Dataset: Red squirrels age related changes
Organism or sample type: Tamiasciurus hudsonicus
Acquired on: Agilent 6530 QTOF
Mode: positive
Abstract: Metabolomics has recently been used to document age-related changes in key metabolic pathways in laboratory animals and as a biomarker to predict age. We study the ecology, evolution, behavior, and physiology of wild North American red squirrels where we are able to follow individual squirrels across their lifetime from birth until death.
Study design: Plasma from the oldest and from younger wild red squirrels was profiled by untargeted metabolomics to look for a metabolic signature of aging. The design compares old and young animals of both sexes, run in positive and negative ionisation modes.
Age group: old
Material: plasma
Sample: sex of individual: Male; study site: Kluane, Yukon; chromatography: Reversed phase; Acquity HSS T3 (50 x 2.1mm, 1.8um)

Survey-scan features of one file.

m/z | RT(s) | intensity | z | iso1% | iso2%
277.216 | 1303 | 9.5e3 | 1 | 22 | -
399.239 | 1303 | 9.3e3 | 1 | 24 | -
537.306 | 1303 | 5.3e3 | - | - | -
313.237 | 1303 | 5.2e3 | - | - | -
287.626 | 1303 | 4.2e3 | 2 | 32 | -
277.621 | 1303 | 2.9e3 | - | - | -
237.186 | 1303 | 7.1e3 | 1 | 19 | -
351.187 | 1303 | 5.6e3 | - | - | -
537.300 | 1303 | 5.0e3 | 2 | 62 | -
598.264 | 1303 | 2.9e3 | - | - | -
293.210 | 1304 | 8.2e3 | 1 | 22 | -
309.233 | 1304 | 3.0e3 | - | - | -
186.981 | 1304 | 4.1e3 | - | - | -
513.325 | 1304 | 3.5e3 | - | - | -
445.294 | 1304 | 3.0e3 | - | - | -
373.240 | 1305 | 3.8e3 | - | - | -
280.159 | 1305 | 3.4e3 | - | - | -
491.281 | 1305 | 3.3e3 | - | - | -
349.240 | 1305 | 2.8e3 | 1 | 25 | -
425.231 | 1305 | 1.4e4 | 1 | 27 | -
835.604 | 1305 | 9.5e3 | 1 | 55 | 22
385.242 | 1305 | 3.1e3 | - | - | -
143.959 | 1306 | 1.4e4 | - | - | -
494.325 | 1306 | 1.2e4 | 1 | 28 | -
141.959 | 1306 | 1.1e4 | - | - | -
501.249 | 1306 | 6.4e3 | 1 | 31 | -
516.309 | 1306 | 5.6e3 | 1 | 38 | -
116.986 | 1306 | 3.1e3 | - | - | -
351.250 | 1307 | 5.8e3 | - | - | -
140.993 | 1307 | 3.9e3 | - | - | -
111.116 | 1307 | 1.1e4 | 1 | 10 | -
184.985 | 1307 | 1.0e4 | - | - | -
287.222 | 1307 | 7.6e3 | 1 | 17 | -
311.216 | 1307 | 4.0e3 | - | - | -
405.300 | 1308 | 1.4e4 | 1 | 31 | -
304.247 | 1308 | 6.6e3 | - | - | -
577.406 | 1308 | 5.4e3 | 1 | 41 | -
145.955 | 1308 | 5.1e3 | - | - | -
99.969 | 1308 | 4.9e3 | - | - | -
723.516 | 1308 | 3.9e3 | 1 | 49 | -
